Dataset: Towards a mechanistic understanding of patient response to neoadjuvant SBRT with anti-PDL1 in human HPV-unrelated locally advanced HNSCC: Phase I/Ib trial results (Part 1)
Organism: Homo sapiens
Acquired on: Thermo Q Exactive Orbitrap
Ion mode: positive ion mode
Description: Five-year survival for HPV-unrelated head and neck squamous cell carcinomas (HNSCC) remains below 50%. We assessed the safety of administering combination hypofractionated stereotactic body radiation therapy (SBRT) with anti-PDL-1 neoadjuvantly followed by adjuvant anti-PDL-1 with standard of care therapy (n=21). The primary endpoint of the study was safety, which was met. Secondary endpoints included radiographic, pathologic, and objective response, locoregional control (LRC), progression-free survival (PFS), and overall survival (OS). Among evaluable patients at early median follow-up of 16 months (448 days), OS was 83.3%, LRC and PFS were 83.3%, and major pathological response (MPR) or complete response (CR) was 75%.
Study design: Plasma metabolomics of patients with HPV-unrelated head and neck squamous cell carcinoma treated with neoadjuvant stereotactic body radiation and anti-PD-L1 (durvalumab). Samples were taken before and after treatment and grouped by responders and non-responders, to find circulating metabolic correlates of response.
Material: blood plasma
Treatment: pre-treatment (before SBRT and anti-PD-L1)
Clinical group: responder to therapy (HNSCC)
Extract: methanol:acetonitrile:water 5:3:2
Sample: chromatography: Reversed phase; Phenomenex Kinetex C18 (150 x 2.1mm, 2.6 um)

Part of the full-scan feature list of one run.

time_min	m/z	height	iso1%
0.05	144.048	2.5e4	-
0.05	613.162	2.6e4	-
0.05	143.081	2.2e4	-
0.07	205.107	2.8e4	-
0.07	200.991	2.6e4	-
0.07	118.032	2.3e4	-
0.07	161.050	2.8e4	-
0.11	357.066	3.0e4	-
0.11	193.122	2.7e4	-
0.11	190.979	2.6e4	-
0.11	241.179	2.6e4	-
0.11	172.169	2.5e4	-
0.11	190.988	2.4e4	-
0.11	190.144	2.2e4	-
0.11	436.165	3.9e4	-
0.11	658.224	3.0e4	-
0.11	113.108	2.9e4	-
0.13	200.201	2.5e4	-
0.14	190.003	2.3e4	-
0.16	83.086	2.1e4	-
0.16	120.066	2.8e4	-
0.16	217.107	2.7e4	-
0.16	227.022	2.6e4	-
0.17	120.981	2.9e4	-
0.17	103.087	2.8e4	-
0.17	125.023	2.8e4	-
0.17	233.982	2.6e4	-
0.17	95.044	2.5e4	-
0.17	157.974	2.4e4	-
0.17	117.935	2.3e4	-
0.17	116.966	2.1e4	-
0.18	100.048	2.5e4	-
0.18	98.985	2.1e4	-
0.19	100.012	2.6e4	-
0.21	595.135	2.4e4	-
0.21	149.132	2.2e4	-
0.22	150.091	2.5e4	-
0.22	126.956	2.2e4	-
0.23	91.028	2.5e4	-
0.24	72.938	2.3e4	-
0.26	172.169	2.8e4	-
0.26	125.023	2.5e4	-
0.26	447.099	3.4e4	-
0.26	176.030	3.0e4	-
0.26	118.065	2.8e4	-
0.26	762.178	2.8e4	-
0.26	109.065	2.8e4	-
0.26	107.086	2.4e4	-
0.26	99.014	2.4e4	-
0.26	167.143	2.4e4	-
0.27	119.082	2.9e4	-
0.27	195.102	2.8e4	-
0.27	211.133	2.7e4	-
0.27	109.076	2.5e4	-
0.27	301.141	2.4e4	-
0.28	193.122	3.5e4	-
0.28	217.107	3.5e4	-
0.28	138.986	3.1e4	-
0.28	266.138	2.9e4	-
0.28	359.028	2.8e4	-
0.28	155.994	2.6e4	-
0.28	247.096	2.6e4	-
0.28	97.515	2.8e4	-
0.28	521.117	2.7e4	-
0.32	94.066	2.8e4	-
0.32	172.018	3.4e4	-
0.32	667.176	3.4e4	-
0.32	174.957	3.3e4	-
0.32	359.028	2.9e4	-
0.32	297.242	2.8e4	-
0.32	686.177	2.8e4	-
0.32	165.983	2.5e4	-
0.33	125.043	3.0e4	-
0.33	374.097	2.9e4	-
0.33	613.162	2.9e4	-
0.33	190.988	2.9e4	-
0.33	212.091	2.8e4	-
0.33	126.046	2.3e4	-
0.34	100.510	3.4e4	-
0.34	152.082	2.6e4	-
0.34	190.107	2.6e4	-
0.34	172.169	2.5e4	-
0.34	120.066	2.5e4	-
0.34	174.977	2.3e4	-
0.34	331.284	3.6e4	-
0.34	269.247	3.3e4	-
0.34	103.087	3.2e4	-
0.34	95.044	2.7e4	-
0.34	168.055	2.6e4	-
0.34	269.107	2.3e4	-
0.35	221.117	3.0e4	-
0.35	89.072	2.8e4	-
0.35	169.046	2.8e4	-
0.35	139.963	2.4e4	-
0.35	159.964	2.3e4	-
0.36	521.137	3.0e4	-
0.36	107.086	2.7e4	-
0.36	263.148	2.5e4	-
0.36	157.974	2.3e4	-
0.36	181.988	2.8e4	-
